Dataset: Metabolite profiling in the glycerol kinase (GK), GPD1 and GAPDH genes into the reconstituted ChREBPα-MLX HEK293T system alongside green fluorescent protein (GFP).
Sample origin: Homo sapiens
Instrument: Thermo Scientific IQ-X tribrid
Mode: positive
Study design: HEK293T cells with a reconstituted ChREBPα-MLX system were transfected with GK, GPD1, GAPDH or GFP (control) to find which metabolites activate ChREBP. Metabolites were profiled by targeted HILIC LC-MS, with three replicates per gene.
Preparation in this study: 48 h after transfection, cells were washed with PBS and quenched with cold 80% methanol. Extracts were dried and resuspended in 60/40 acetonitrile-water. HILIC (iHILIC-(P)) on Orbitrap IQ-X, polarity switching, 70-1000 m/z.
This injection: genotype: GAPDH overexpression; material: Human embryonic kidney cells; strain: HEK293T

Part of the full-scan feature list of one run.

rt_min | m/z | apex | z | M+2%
2.31 | 353.937 | 4.9e4 | - | -
2.31 | 265.004 | 4.5e4 | - | -
2.31 | 286.202 | 4.4e4 | - | -
2.31 | 306.077 | 4.3e4 | - | -
2.31 | 228.196 | 4.2e4 | - | -
2.34 | 187.108 | 9.4e4 | - | -
2.39 | 117.066 | 4.5e4 | - | -
2.42 | 120.066 | 2.2e5 | - | -
2.42 | 298.082 | 5.8e4 | - | -
2.47 | 113.071 | 6.2e5 | 1 | -
2.50 | 123.050 | 1.3e5 | - | -
2.50 | 123.052 | 1.3e5 | - | -
2.52 | 123.058 | 3.5e5 | 1 | 15
2.52 | 98.071 | 1.1e5 | - | -
2.52 | 80.050 | 7.2e4 | - | -
2.52 | 123.049 | 6.9e4 | - | -
2.55 | 286.176 | 1.7e5 | 1 | -
2.55 | 298.113 | 1.0e5 | - | -
2.55 | 402.071 | 8.1e4 | - | -
2.55 | 298.077 | 7.6e4 | - | -
2.55 | 96.044 | 6.1e4 | - | -
2.55 | 74.525 | 5.7e4 | - | -
2.57 | 161.092 | 5.1e5 | 1 | -
2.57 | 233.113 | 1.9e5 | 1 | -
2.57 | 509.185 | 8.3e4 | - | -
2.60 | 150.058 | 7.7e4 | - | -
2.60 | 74.524 | 4.8e4 | - | -
2.63 | 168.069 | 1.0e5 | - | -
2.63 | 168.074 | 6.2e4 | - | -
2.68 | 197.104 | 1.3e5 | - | -
2.68 | 168.072 | 7.9e4 | - | -
2.68 | 186.076 | 7.6e4 | - | -
2.71 | 147.077 | 6.1e5 | 1 | -
2.71 | 102.055 | 1.1e5 | - | -
2.73 | 199.181 | 6.0e5 | - | -
2.73 | 226.129 | 5.6e5 | 1 | -
2.73 | 83.060 | 5.2e5 | - | -
2.73 | 189.124 | 5.0e5 | 1 | -
2.73 | 134.027 | 4.7e5 | - | -
2.73 | 90.055 | 4.4e5 | - | -
